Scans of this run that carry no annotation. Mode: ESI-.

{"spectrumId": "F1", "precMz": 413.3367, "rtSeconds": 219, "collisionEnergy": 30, "peaks": [[59.014, 64], [131.087, 999], [173.097, 328], [383.226, 488]]}

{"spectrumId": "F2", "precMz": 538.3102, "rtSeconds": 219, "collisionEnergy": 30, "peaks": [[538.308, 500], [538.324, 999]]}

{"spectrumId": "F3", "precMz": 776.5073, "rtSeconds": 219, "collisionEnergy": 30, "peaks": [[241.012, 8], [774.031, 12], [776.508, 999]]}

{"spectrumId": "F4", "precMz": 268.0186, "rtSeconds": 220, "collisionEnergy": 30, "peaks": [[61.988, 266], [152.038, 999], [178.931, 271]]}

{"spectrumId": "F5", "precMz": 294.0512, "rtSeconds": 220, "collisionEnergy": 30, "peaks": [[79.958, 148], [97.025, 130], [109.026, 155], [152.038, 999]]}

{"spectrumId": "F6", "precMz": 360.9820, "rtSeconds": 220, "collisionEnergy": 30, "peaks": [[59.014, 232], [173.012, 184], [201.030, 71], [202.984, 100], [203.025, 164], [217.000, 999], [218.009, 44], [218.994, 133], [342.994, 93]]}

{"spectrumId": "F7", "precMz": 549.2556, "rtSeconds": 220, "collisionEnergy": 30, "peaks": [[59.015, 415], [152.038, 999]]}

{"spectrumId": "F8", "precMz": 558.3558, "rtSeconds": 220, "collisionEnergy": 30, "peaks": [[243.149, 123], [244.144, 108], [312.184, 70], [528.318, 999], [540.333, 183]]}

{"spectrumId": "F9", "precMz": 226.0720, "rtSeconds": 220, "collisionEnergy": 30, "peaks": [[61.988, 999]]}

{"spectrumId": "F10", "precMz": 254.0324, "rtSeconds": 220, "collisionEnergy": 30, "peaks": [[61.990, 999], [124.011, 157]]}

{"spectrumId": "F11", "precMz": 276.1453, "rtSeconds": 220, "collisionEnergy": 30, "peaks": [[215.971, 999]]}

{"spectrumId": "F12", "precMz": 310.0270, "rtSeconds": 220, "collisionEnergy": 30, "peaks": [[152.040, 999]]}

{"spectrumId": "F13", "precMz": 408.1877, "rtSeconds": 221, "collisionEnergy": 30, "peaks": [[282.134, 999]]}

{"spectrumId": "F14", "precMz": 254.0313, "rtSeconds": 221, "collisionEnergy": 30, "peaks": [[61.990, 999], [79.958, 378]]}

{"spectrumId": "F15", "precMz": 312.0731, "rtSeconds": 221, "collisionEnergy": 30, "peaks": [[249.896, 999]]}

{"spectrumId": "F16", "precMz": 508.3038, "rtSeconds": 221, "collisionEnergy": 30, "peaks": [[421.272, 999]]}

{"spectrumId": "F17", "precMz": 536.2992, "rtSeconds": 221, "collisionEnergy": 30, "peaks": [[464.313, 999], [492.308, 879]]}

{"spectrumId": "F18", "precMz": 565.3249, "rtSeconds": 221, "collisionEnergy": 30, "peaks": [[152.994, 219], [437.262, 999]]}

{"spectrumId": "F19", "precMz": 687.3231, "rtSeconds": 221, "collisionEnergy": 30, "peaks": [[271.166, 121], [289.180, 716], [397.110, 52], [397.138, 230], [415.148, 999], [687.331, 130]]}

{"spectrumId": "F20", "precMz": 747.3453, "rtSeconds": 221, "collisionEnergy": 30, "peaks": [[271.176, 171], [289.177, 440], [397.128, 135], [397.140, 64], [415.153, 999], [687.310, 325], [687.338, 147], [687.360, 126]]}

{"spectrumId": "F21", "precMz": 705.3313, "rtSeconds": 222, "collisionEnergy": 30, "peaks": [[59.015, 42], [89.025, 50], [179.059, 54], [235.086, 77], [271.165, 149], [289.178, 614], [307.189, 100], [397.135, 315], [415.147, 999]]}

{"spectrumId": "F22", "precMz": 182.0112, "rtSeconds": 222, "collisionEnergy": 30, "peaks": [[79.962, 999], [80.965, 101]]}

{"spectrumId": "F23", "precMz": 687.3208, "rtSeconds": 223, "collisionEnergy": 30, "peaks": [[119.039, 41], [179.055, 73], [271.169, 118], [289.180, 383], [397.135, 401], [415.145, 999], [687.323, 210]]}

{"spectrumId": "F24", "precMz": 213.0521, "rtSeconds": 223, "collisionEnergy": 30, "peaks": [[61.991, 999]]}

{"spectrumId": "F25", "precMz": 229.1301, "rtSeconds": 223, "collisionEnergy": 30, "peaks": [[41.999, 979], [112.093, 999]]}

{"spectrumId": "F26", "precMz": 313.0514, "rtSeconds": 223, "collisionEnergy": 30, "peaks": [[210.021, 999]]}

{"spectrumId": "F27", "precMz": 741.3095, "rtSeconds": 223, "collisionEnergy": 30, "peaks": [[271.168, 194], [289.181, 999], [397.134, 351], [415.148, 359], [595.354, 287]]}

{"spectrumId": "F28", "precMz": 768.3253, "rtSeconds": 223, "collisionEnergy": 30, "peaks": [[61.988, 999]]}

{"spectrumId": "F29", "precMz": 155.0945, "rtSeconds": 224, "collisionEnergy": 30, "peaks": [[59.014, 999]]}

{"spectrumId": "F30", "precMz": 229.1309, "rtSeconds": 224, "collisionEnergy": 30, "peaks": [[41.016, 93], [42.000, 999], [112.090, 367]]}

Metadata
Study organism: Galaxea fascicularis, Clavularia inflata
MS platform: ABI Sciex 6600 TripleTOF
Preparation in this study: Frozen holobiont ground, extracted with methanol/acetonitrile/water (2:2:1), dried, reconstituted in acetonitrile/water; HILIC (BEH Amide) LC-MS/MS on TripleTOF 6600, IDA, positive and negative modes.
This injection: treatment: control (27 °C); method: HILIC, negative mode; time: 72 h; material: whole coral holobiont; chromatography: HILIC; ACQUITY UPLC BEH Amide (100 x 2.1mm,1.7um)
Data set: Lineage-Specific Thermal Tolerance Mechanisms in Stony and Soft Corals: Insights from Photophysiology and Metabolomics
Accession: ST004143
